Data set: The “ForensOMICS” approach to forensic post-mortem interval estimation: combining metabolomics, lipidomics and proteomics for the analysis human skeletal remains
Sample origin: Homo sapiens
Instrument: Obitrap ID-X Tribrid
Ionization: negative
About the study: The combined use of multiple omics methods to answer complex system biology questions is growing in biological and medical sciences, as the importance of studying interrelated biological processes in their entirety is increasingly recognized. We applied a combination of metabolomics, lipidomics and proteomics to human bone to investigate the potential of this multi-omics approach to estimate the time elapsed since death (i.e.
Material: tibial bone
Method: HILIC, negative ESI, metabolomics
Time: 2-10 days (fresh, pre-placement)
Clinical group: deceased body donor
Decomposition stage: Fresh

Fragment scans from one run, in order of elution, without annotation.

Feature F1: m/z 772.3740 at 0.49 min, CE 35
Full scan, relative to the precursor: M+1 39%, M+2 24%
86.114 18
100.933 51
106.116 29
115.920 33
116.155 23
123.053 34
158.974 100
167.920 33
188.821 32
190.866 32
596.757 44
690.923 47

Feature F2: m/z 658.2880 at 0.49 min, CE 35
127.916 8
158.975 15
249.768 8
375.239 9
462.284 13
480.295 100
612.393 50

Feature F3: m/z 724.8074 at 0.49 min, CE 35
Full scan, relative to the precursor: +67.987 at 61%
101.100 28
112.986 34
248.901 100
254.139 29
316.888 39
316.947 38
326.678 26
384.877 31
407.701 31
452.862 44
520.850 32
679.047 35

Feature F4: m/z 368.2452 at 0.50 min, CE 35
84.971 17
108.058 16
179.104 14
224.076 93
251.998 24
268.065 24
273.140 15
296.097 48
324.091 100
325.893 16

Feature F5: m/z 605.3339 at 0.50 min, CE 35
100.933 100
112.985 27
115.920 78
123.863 25
158.975 80
194.947 23
225.242 23
308.702 23
387.831 20
402.371 26

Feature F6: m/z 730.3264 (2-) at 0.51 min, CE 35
130.003 8
135.933 6
148.324 6
149.331 7
150.249 7
150.884 7
155.485 7
156.833 6
158.974 23
163.689 7
173.404 100
202.683 7
266.244 11
288.732 8
311.419 11
552.335 14
594.382 17
684.432 20
810.419 10
961.728 10
1067.026 9
1296.249 9

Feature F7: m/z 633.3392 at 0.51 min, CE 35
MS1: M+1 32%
91.033 85
104.087 76
143.817 86
238.045 78
252.829 92
297.003 87
349.015 100

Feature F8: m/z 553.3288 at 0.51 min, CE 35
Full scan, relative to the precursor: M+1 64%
100.933 100
100.985 50
112.985 57
135.080 59
158.975 89
203.762 60
271.332 50
450.935 58
519.967 64
521.865 52

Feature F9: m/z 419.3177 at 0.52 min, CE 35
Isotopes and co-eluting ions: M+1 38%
89.024 100
95.077 29
134.843 27
148.950 33
148.956 32
153.188 25
175.939 29
216.857 27
281.797 29
284.930 39
300.683 27
329.373 25
357.282 48

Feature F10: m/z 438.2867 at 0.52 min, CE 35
173.019 82
236.965 90
282.205 100
314.718 90
345.754 95
351.227 86
398.874 87
417.698 95

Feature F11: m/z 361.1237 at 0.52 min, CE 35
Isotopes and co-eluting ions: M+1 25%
61.988 100
62.638 5
63.245 5
68.629 5
69.576 5
71.654 5
100.793 5
155.101 5
161.734 5
173.402 30
173.412 16
253.085 7

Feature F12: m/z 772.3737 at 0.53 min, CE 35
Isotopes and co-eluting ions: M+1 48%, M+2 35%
99.873 35
100.933 100
106.850 46
106.960 44
108.991 43
119.052 52
158.974 90
161.836 54
177.854 63
237.039 69
343.158 72

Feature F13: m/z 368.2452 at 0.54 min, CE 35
75.906 17
86.938 18
114.951 20
152.988 18
156.998 26
181.034 22
183.050 23
199.044 26
202.809 19
224.076 41
268.067 29
294.891 24
296.097 50
324.092 100

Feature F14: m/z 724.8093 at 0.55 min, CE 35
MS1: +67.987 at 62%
103.881 47
105.863 48
112.027 50
112.986 72
130.972 45
186.997 53
248.215 47
248.899 100
316.887 60
340.347 47
347.890 61
364.919 54
384.875 48
452.867 65
474.860 47
520.854 60
549.210 50
576.464 58

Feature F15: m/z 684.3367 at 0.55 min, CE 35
80.956 40
84.934 44
112.985 100
125.871 43
156.874 47
212.150 46
422.818 44
424.313 43
456.037 45
482.726 56
506.320 62
547.158 50

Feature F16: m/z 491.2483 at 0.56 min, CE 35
100.933 100
113.047 5
115.920 52
158.975 81
287.830 6
331.267 7

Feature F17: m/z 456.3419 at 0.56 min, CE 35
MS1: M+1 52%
82.039 25
129.075 24
181.952 24
368.288 31
384.935 27
385.202 28
392.235 100
410.244 87

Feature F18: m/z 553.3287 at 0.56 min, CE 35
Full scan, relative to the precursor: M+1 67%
97.958 33
100.933 58
158.975 100
165.873 39
365.971 34
367.067 37
417.775 33
507.762 36
510.142 35

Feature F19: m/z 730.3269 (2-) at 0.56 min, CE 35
154.024 10
158.974 20
173.403 100
173.412 31
202.949 10
203.336 10
203.736 9
222.248 10
240.301 11
311.797 11
387.550 11
408.431 11
462.285 19
479.222 11
552.332 19
594.382 23
598.939 11
684.433 25
758.829 10
936.229 13
949.288 11
994.399 12

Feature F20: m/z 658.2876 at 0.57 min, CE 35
115.920 6
158.975 15
192.002 6
359.986 7
375.238 12
429.152 6
462.282 7
478.223 6
480.295 100
543.337 7
612.392 56

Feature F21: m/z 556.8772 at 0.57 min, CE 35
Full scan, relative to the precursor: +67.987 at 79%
77.082 71
116.141 80
121.144 76
189.825 95
221.759 91
235.202 80
269.294 100
284.930 99
313.054 77
433.764 90
488.301 79
528.431 81

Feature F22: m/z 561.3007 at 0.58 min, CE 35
78.895 44
79.094 42
90.011 46
106.951 41
112.985 100
200.803 51
213.197 48
343.890 52
421.316 45

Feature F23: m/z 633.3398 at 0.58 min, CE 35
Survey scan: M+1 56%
103.930 97
104.852 85
251.974 86
283.135 96
369.039 93
510.779 100
529.228 87

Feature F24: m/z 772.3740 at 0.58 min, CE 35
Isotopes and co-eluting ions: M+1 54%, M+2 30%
100.933 46
115.920 48
117.987 27
125.164 28
144.014 28
158.974 100
201.094 33
254.972 40
268.971 40

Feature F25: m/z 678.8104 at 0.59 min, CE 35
79.042 100
79.045 76
179.862 77
187.198 79
198.114 71
272.268 80
273.164 75
283.286 97
663.962 86

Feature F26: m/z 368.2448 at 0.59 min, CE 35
82.897 17
106.982 19
111.871 18
134.830 19
144.065 16
156.998 19
161.825 19
199.044 42
224.076 52
270.130 20
296.096 62
324.092 100

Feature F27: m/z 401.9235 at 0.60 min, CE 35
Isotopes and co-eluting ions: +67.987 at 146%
69.988 43
121.841 51
129.975 100

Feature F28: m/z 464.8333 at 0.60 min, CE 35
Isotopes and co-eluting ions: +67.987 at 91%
75.945 20
88.022 18
95.048 21
119.158 24
154.203 19
240.034 23
260.872 100
328.859 67
391.794 23
396.847 31
402.007 21

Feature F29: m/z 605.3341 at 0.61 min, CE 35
77.081 18
95.938 22
100.933 100
112.985 28
114.079 18
115.920 37
146.085 21
158.975 57
215.793 25
279.242 18
279.919 23
390.829 19
437.204 23
443.939 21

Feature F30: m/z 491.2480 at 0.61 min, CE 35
100.933 89
106.040 7
115.920 63
158.975 100
177.049 8
341.831 8
445.355 9

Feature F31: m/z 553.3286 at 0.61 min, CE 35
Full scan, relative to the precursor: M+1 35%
74.952 34
81.053 40
100.933 52
115.920 78
158.975 100
167.820 43
276.065 39
289.844 43
429.187 38

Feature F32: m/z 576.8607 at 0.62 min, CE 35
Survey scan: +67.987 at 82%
75.882 28
90.033 33
174.893 29
174.955 100
175.167 31
248.003 33
304.912 87
365.293 36

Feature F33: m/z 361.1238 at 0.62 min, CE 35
61.988 100
84.962 5
96.075 5
106.960 6
146.026 5
226.101 5

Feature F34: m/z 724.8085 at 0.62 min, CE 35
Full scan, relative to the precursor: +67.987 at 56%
106.935 38
209.152 31
248.900 100
316.887 72
365.096 38
384.876 57
504.781 40
511.773 33
518.704 37
636.360 42

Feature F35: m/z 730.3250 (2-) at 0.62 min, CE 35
130.431 5
134.923 6
150.980 7
152.409 6
158.974 17
173.407 100
222.964 8
233.669 7
249.010 8
299.464 8
356.314 8
462.285 10
508.317 8
552.335 23
594.381 13
684.431 14
715.489 10
926.846 9
933.134 9
977.731 9
1343.317 9
1439.155 8

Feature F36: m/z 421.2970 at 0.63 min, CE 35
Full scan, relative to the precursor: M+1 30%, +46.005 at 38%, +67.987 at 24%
89.024 100
148.956 69
158.053 29
210.969 34
216.944 31
326.124 26
342.315 34
353.778 30
357.281 29
372.408 29

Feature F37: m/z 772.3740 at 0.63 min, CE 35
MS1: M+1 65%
100.933 100
106.897 24
108.923 24
115.920 47
158.974 81
296.195 40
373.914 46
388.088 39
411.453 44
492.653 44
514.733 40
530.986 52
594.385 64

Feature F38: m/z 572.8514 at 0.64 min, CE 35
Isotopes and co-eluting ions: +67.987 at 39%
121.057 83
127.092 78
141.887 81
149.006 94
230.902 84
242.942 100
299.194 87
346.795 82

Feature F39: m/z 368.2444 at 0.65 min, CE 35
83.073 27
142.045 22
176.821 21
199.044 32
224.076 72
233.950 20
236.044 25
264.034 24
269.722 23
276.868 24
296.097 48
322.801 21
324.092 100
324.203 24
356.814 24
362.310 23

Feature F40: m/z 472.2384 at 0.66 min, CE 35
139.005 89
196.997 100
205.826 92
269.786 94
376.657 93
424.829 97

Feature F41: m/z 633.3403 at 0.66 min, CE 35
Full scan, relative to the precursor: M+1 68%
79.678 11
84.512 12
111.367 16
123.927 11
147.291 13
147.300 19
147.309 58
147.319 38
147.328 23
147.345 11
173.406 100
179.296 13
195.300 11
219.375 13
315.507 13
373.631 12
481.372 13
559.063 12

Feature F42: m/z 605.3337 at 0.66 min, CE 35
100.933 100
112.985 16
115.920 25
121.890 14
122.947 15
158.974 60
168.029 15
248.958 16
328.295 15
381.689 16
393.790 15
498.589 17
537.492 17
550.649 16

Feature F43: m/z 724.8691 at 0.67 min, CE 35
106.856 57
248.900 100
291.693 51
308.283 61
316.888 100
330.305 56
356.824 51
388.433 58
403.652 56
452.862 97
642.078 57
666.007 64
710.261 66

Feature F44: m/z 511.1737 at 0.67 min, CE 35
72.995 18
84.942 18
102.956 60
112.985 21
119.975 19
161.804 19
174.818 19
194.055 25
196.175 19
207.206 20
238.931 35
306.917 22
315.059 23
333.071 100
341.287 20
465.168 49
505.706 20

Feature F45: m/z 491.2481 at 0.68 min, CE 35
70.903 5
100.933 100
115.920 50
158.974 75
177.048 7
184.194 5
215.274 5
339.016 6
351.224 6
391.328 6
445.351 8

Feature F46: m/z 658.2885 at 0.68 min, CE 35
86.119 7
106.997 8
158.975 13
249.871 8
263.903 7
295.749 7
327.364 7
375.238 17
382.703 8
426.265 7
462.287 14
480.295 100
612.391 56

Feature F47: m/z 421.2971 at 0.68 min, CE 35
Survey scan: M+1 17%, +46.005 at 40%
89.024 100
148.956 68
284.930 39
350.100 39

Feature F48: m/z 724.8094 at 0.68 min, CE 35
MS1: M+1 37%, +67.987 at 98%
105.059 39
106.931 49
112.986 45
113.022 37
130.049 42
150.146 38
227.217 40
246.991 38
248.900 100
284.231 47
316.887 59
452.865 40
510.588 41
520.849 56
594.684 39

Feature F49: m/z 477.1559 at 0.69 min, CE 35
74.938 21
95.011 25
116.924 23
141.828 25
155.901 28
219.784 25
477.156 100

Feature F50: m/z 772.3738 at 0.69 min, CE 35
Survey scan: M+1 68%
100.933 59
106.897 21
115.920 37
132.053 20
138.137 25
158.974 100
210.074 26
390.712 35
427.402 29
713.174 32

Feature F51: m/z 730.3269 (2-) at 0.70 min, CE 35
136.990 7
158.974 18
173.408 100
184.389 8
233.740 8
257.172 9
462.285 14
463.906 9
529.744 8
552.334 15
594.382 13
684.435 14
727.492 8
944.951 9
1223.973 9
1252.107 8

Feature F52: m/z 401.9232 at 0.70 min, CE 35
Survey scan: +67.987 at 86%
63.074 44
82.915 41
119.135 41
129.975 100
202.002 65

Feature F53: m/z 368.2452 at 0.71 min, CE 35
146.871 17
224.076 36
268.066 18
296.097 30
324.091 100

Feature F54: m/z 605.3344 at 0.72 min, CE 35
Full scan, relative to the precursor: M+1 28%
100.933 100
110.013 19
115.920 63
132.120 19
158.974 72
160.019 19
161.830 20
172.940 19
260.253 17
352.368 19
408.765 19
488.772 23

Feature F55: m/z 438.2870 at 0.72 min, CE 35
88.940 89
97.922 86
264.089 100
290.118 88
298.257 77

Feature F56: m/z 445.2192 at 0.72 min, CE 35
68.995 39
70.977 5
102.855 5
104.953 7
112.985 100
115.143 5
129.096 6
240.867 6
269.712 5
310.824 5
347.055 5

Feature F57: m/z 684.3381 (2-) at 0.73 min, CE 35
124.766 15
152.065 12
154.195 12
164.127 12
173.400 58
173.410 100
202.839 13
217.682 12
263.130 12
299.827 14
300.677 14
306.938 13
347.482 14
385.946 14
443.728 13
488.714 14
493.581 12
498.044 15
711.989 17
871.837 14
960.354 18
1328.179 14

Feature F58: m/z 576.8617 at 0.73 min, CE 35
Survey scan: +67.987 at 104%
135.009 32
166.105 31
174.955 100
247.159 31
304.913 95
333.367 32
354.831 24
421.310 27
491.322 31
535.804 30

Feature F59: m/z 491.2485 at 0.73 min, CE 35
75.922 8
94.101 8
100.933 100
106.959 8
115.920 60
135.952 8
158.975 91
283.125 8
365.434 8

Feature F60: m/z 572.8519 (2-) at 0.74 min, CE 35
116.075 6
120.117 7
125.325 7
146.956 8
147.806 9
148.640 8
173.403 100
173.412 21
232.913 10
303.230 9
375.626 11
428.671 10
529.980 12
